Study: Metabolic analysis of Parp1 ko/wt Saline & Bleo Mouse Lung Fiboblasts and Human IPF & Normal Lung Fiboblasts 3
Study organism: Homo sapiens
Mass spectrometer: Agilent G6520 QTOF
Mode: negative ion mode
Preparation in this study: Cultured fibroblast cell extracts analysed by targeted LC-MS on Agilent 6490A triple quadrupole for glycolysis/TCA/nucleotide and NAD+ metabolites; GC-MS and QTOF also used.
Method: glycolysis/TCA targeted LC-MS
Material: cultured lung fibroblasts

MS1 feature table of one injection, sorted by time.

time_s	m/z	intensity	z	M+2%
1283	306.853	6.6e2	-	-
1284	984.001	9.5e2	-	-
1284	170.832	8.1e2	-	-
1284	325.015	7.6e2	-	-
1285	227.201	6.8e2	-	-
1285	170.905	6.8e2	-	-
1286	248.886	8.7e2	-	-
1286	168.911	8.1e2	-	-
1286	310.898	8.0e2	-	-
1286	314.899	6.4e2	-	-
1287	325.019	7.7e2	-	-
1287	115.075	7.2e2	-	-
1287	171.137	6.6e2	-	-
1288	134.891	9.3e2	-	-
1288	259.917	6.6e2	-	-
1289	193.052	8.3e2	-	-
1290	285.102	1.1e3	-	-
1291	807.995	1.5e3	-	-
1291	433.293	5.9e2	-	-
1293	116.969	1.1e3	-	-
1293	168.912	8.2e2	-	-
1293	1007.997	7.7e2	-	-
1294	155.945	9.0e2	-	-
1294	882.020	7.1e2	-	-
1294	470.256	6.6e2	-	-
1295	130.088	6.6e2	-	-
1296	233.923	1.2e3	-	-
1296	194.948	6.2e2	-	-
1297	336.899	1.3e3	-	-
1297	274.050	7.9e2	-	-
1297	292.891	7.3e2	-	-
1298	312.906	1.2e3	-	-
1298	332.912	8.0e2	-	-
1298	314.908	5.8e2	-	-
1299	984.008	1.1e3	-	-
1299	284.264	9.0e2	-	-
1299	114.925	8.1e2	-	-
1299	250.974	5.9e2	-	-
1300	306.857	8.8e2	-	-
1300	281.248	6.4e2	-	-
1300	259.921	5.9e2	-	-
1301	209.932	8.1e2	-	-
1303	440.950	9.2e2	-	-
1303	1063.017	7.4e2	-	-
1303	248.883	7.2e2	-	-
1303	305.022	6.2e2	-	-
1303	171.136	5.9e2	-	-
1304	522.915	1.1e3	-	-
1304	212.921	6.6e2	-	-
1305	156.990	1.1e3	-	-
1305	234.922	1.1e3	-	-
1307	197.040	9.9e2	-	-
1307	270.935	8.8e2	-	-
1307	208.070	7.8e2	-	-
1307	580.888	5.9e2	-	-
1308	229.012	6.4e2	-	-
1309	521.917	1.1e3	-	-
1310	158.925	1.4e3	-	-
1310	176.982	7.7e2	-	-
1310	121.030	6.7e2	-	-
1310	549.947	6.2e2	-	-
1311	617.873	1.2e3	-	-
1311	338.989	1.1e3	-	-
1311	257.924	7.7e2	-	-
1311	463.975	7.2e2	-	-
1311	524.938	6.7e2	-	-
1312	547.942	1.2e3	-	-
1312	959.978	1.0e3	-	-
1312	156.987	1.0e3	-	-
1312	299.005	7.5e2	-	-
1312	294.992	6.8e2	-	-
1312	384.973	6.5e2	-	-
1312	639.860	6.1e2	-	-
1313	292.893	1.1e3	-	-
1313	655.832	9.8e2	-	-
1313	984.010	9.4e2	-	-
1313	284.266	8.9e2	-	-
1314	516.020	1.4e3	-	-
1314	603.921	1.2e3	-	-
1314	320.059	1.1e3	-	-
1314	292.891	1.1e3	-	-
1314	1012.984	8.1e2	1	-
1314	1050.936	7.8e2	-	-
1314	272.884	7.1e2	-	-
1314	134.045	6.7e2	-	-
1314	396.860	5.9e2	-	-
1315	1031.014	1.5e3	-	-
1315	346.052	9.0e2	-	-
1315	558.064	7.1e2	-	-
1315	1034.987	6.3e2	-	-
1316	657.831	6.2e2	-	-
1317	448.002	1.1e3	-	-
1317	408.009	8.7e2	-	-
1317	248.886	8.5e2	-	-
1317	535.953	7.7e2	-	-
1317	554.931	6.1e2	-	-
1317	372.968	5.8e2	-	-
1318	192.903	1.1e3	-	-
1318	562.919	6.2e2	-	-
1318	910.020	6.1e2	-	-
1319	639.853	7.0e2	-	-
1319	619.869	5.8e2	-	-
1321	241.220	6.7e2	-	-
1322	603.928	9.7e2	-	-
1322	332.909	7.7e2	-	-
1322	583.909	7.1e2	-	-
1323	157.122	1.2e3	-	-
1323	388.946	7.0e2	-	-
1324	1176.238	1.1e3	-	-
1324	115.076	7.5e2	-	-
1324	248.044	5.7e2	-	-
1325	119.135	1.1e3	-	-
1325	270.881	7.1e2	-	-
1325	143.106	6.7e2	-	-
1325	176.980	6.5e2	-	-
1326	388.940	7.1e2	-	-
1328	314.909	6.3e2	-	-
1329	176.043	9.2e2	-	-
1329	281.246	9.1e2	-	-
1329	168.914	7.1e2	-	-
1329	241.215	6.5e2	-	-
1329	223.016	6.2e2	-	-
1330	209.935	1.0e3	-	-
1331	364.894	7.5e2	-	-
1331	116.970	7.5e2	-	-
1331	958.237	6.7e2	-	-
1333	984.011	1.0e3	-	-
1334	193.053	9.9e2	-	-
1334	314.904	8.3e2	-	-
1335	246.890	1.3e3	-	-
1335	192.956	1.1e3	-	-
1335	134.891	9.2e2	-	-
1335	325.021	6.4e2	-	-
1336	233.922	1.2e3	-	-
1336	287.912	7.1e2	-	-
1337	121.033	6.0e2	-	-
1339	270.878	6.9e2	-	-
1339	248.041	6.3e2	-	-
1340	155.946	9.5e2	-	-
1340	338.992	9.2e2	-	-
1340	194.903	8.3e2	-	-
1340	250.981	6.4e2	-	-
1341	487.280	6.1e2	-	-
1341	263.050	5.9e2	-	-
1342	114.926	6.1e2	-	-
1343	209.932	8.1e2	-	-
1343	257.923	8.0e2	-	-
1343	143.104	5.7e2	-	-
1344	234.922	1.0e3	-	-
1344	176.983	7.9e2	-	-
1344	171.101	7.9e2	-	-
1345	959.983	1.6e3	-	-
1345	313.906	5.7e2	-	-
1346	982.324	1.0e3	-	-
1346	223.020	6.2e2	-	-
1346	305.023	6.2e2	-	-
1346	581.949	5.7e2	-	-
1347	270.932	9.4e2	-	-
1347	1063.022	7.9e2	-	-
1348	827.985	1.2e3	-	-
1348	155.948	8.2e2	-	-
1348	311.908	5.7e2	-	-
1349	156.944	7.9e2	-	-
1349	314.908	7.2e2	-	-
1349	728.999	5.9e2	-	-
1350	152.938	7.9e2	-	-
1350	260.922	6.4e2	-	-
1351	193.054	7.0e2	-	-
1351	325.016	7.0e2	-	-
1351	308.853	5.7e2	-	-
1352	134.892	6.4e2	-	-
1353	233.924	1.5e3	-	-
1353	299.007	7.3e2	-	-
1354	230.914	7.0e2	-	-
1354	255.823	6.3e2	-	-
1354	130.086	5.9e2	-	-
1354	482.957	5.8e2	-	-
1355	128.034	1.2e3	-	-
1355	248.044	7.1e2	-	-
1356	259.920	8.0e2	-	-
1357	248.970	1.2e3	-	-
1357	155.945	1.1e3	-	-
1359	157.122	1.3e3	-	-
1359	292.890	9.2e2	-	-
1360	241.216	6.7e2	-	-
1361	270.928	9.4e2	-	-
1361	299.004	7.1e2	-	-
1362	194.903	8.5e2	-	-
1362	229.011	5.8e2	-	-
1363	338.987	1.0e3	-	-
1363	115.075	7.0e2	-	-
1363	479.970	6.1e2	-	-
1364	248.882	6.8e2	-	-
1364	426.016	6.0e2	-	-
1365	209.933	9.6e2	-	-
1365	192.955	8.7e2	-	-
1366	581.938	1.1e3	-	-
1366	284.267	8.2e2	-	-
1367	143.106	7.8e2	-	-
1369	597.892	9.8e2	-	-
